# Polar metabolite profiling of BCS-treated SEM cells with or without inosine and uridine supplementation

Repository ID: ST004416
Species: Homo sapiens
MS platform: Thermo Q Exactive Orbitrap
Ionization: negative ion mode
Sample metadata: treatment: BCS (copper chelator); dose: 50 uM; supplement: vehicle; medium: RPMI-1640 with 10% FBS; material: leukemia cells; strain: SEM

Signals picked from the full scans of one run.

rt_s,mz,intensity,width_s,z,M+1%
556,401.057,1.6e7,18,1,16
556,111.010,1.4e7,27,-,-
556,419.068,1.3e7,16,1,15
556,383.047,1.2e7,17,1,15
556,165.041,1.0e7,24,1,6
556,341.073,3.6e6,31,1,15
557,99.009,9.0e6,27,1,4
557,101.025,7.2e6,16,1,4
557,71.014,2.1e6,15,-,-
558,85.029,5.8e6,10,1,5
560,83.014,2.7e6,13,-,-
563,105.020,3.4e6,8,-,-
564,277.943,1.3e7,19,1,8
564,145.016,6.7e6,25,-,-
565,163.026,2.1e7,17,1,6
565,425.038,1.7e7,20,1,14
565,406.031,4.1e6,20,-,-
565,424.041,4.0e6,21,-,-
565,408.031,2.2e6,20,-,-
567,207.015,2.1e7,16,1,8
568,75.009,1.2e7,10,1,2
569,407.027,1.5e7,20,-,-
569,85.029,3.3e6,8,-,-
571,257.981,8.0e6,5,1,12
575,245.971,2.5e6,17,-,-
582,134.019,1.6e6,6,-,-
583,395.027,4.6e6,15,1,13
583,99.009,2.2e6,16,-,-
584,96.970,1.9e6,33,-,-
585,133.016,5.0e7,14,1,4
585,105.020,8.4e6,17,1,3
585,115.005,5.4e6,15,1,5
585,377.017,4.7e6,14,1,13
585,351.038,4.3e6,12,1,11
585,319.012,4.0e6,10,1,10
585,94.981,3.7e6,38,-,-
585,275.021,2.4e6,10,1,7
586,349.022,5.9e6,17,1,10
586,333.027,4.1e6,12,1,12
586,361.022,2.2e6,14,1,13
586,177.005,1.7e6,16,1,9
586,363.002,1.7e6,12,1,13
587,179.057,1.9e7,16,1,7
590,94.981,3.2e6,5,-,-
590,168.992,2.4e6,12,-,-
594,393.012,8.1e6,19,1,12
594,170.995,2.2e6,10,1,8
594,392.016,2.0e6,17,-,-
597,99.009,1.9e6,20,-,-
600,135.026,2.2e6,6,-,-
603,437.018,3.3e6,17,1,17
603,135.026,3.1e6,6,-,-
603,117.021,2.0e6,17,-,-
604,565.048,2.8e6,14,1,21
605,135.031,4.0e8,22,1,0
605,423.022,2.2e8,31,1,13
605,207.015,9.4e7,19,1,7
605,422.026,5.3e7,31,-,-
605,415.037,3.4e6,19,1,16
606,136.034,1.8e7,21,-,-
606,75.009,3.6e6,22,-,-
606,456.993,2.7e6,26,1,22
612,505.988,1.5e7,21,1,13
612,263.475,3.7e6,20,2,25
612,94.981,3.5e6,17,-,-
612,735.981,1.8e6,17,1,29
615,527.957,3.6e6,23,1,26
615,380.064,2.1e6,17,-,-
618,257.981,3.1e6,5,1,15
618,378.036,2.6e6,29,-,-
619,379.033,9.3e6,28,1,13
620,132.032,2.2e7,13,1,4
620,363.038,7.9e6,23,1,13
620,362.041,2.0e6,23,-,-
621,175.037,1.8e7,14,1,6
635,334.010,1.6e6,14,-,-
636,335.006,5.5e6,15,1,11
637,119.000,6.4e6,14,1,3
643,94.981,3.6e6,92,-,-
646,335.043,4.1e6,19,-,-
648,119.000,2.3e6,13,-,-
653,88.988,1.3e7,5,-,-
653,424.041,2.6e6,12,-,-
654,425.038,1.1e7,13,1,13
654,267.036,2.6e6,18,1,12
655,165.042,1.4e7,18,1,5
655,427.054,1.9e6,13,1,15
656,209.031,8.3e6,18,1,6
660,304.996,7.4e6,13,1,10
660,303.999,1.7e6,13,-,-
661,88.988,4.7e7,5,1,2
662,220.940,7.5e6,14,1,3
662,307.011,5.7e6,14,1,9
662,148.956,1.9e6,14,1,3
663,88.988,4.7e7,6,1,2
663,298.917,2.7e6,12,-,-
671,96.960,2.3e6,11,-,-
672,409.043,4.4e6,25,-,-
672,205.000,4.0e6,14,1,8
674,88.988,1.7e7,5,-,-
